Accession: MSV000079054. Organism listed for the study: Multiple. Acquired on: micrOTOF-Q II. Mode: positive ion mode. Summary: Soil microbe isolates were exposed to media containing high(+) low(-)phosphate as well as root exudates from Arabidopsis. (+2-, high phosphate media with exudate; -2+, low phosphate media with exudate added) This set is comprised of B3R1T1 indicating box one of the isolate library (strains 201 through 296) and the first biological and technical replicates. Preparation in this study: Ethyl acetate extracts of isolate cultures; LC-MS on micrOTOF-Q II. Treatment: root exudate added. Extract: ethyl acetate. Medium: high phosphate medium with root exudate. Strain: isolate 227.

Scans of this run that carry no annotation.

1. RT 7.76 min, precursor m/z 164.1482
134.100	52
135.103	44
136.106	14
148.114	12
149.120	100
150.121	8

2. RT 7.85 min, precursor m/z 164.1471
134.096	17
135.104	36
149.123	26
150.125	4
162.130	5
164.145	100

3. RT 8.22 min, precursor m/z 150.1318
120.082	4
121.085	1
134.097	11
135.106	60
136.108	9
150.129	100

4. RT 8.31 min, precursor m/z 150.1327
119.070	1
120.081	2
121.088	1
122.101	1
134.096	12
135.105	64
136.107	8
148.112	1
150.129	100

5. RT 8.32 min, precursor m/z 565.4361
158.964	22
226.952	100
244.889	8
548.502	6
562.390	6

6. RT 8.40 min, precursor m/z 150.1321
120.082	3
121.091	1
134.097	11
135.106	65
136.109	7
148.110	1
150.130	100

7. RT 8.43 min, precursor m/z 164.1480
121.088	4
134.097	25
135.103	27
136.110	11
149.120	49
150.118	7
164.145	100

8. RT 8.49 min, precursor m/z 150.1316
120.029	3
121.041	2
134.040	14
135.049	100
136.051	7
148.050	2

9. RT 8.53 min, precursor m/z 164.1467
134.044	28
135.050	74
136.051	12
148.049	24
149.058	100
150.058	12

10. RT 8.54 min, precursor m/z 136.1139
120.033	24
121.038	100
122.034	18
134.038	35

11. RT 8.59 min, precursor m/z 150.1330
118.017	1
120.029	3
121.036	1
134.041	13
135.049	100
136.050	15

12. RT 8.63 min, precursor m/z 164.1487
134.039	47
135.049	100
136.057	16
149.058	40
162.045	7
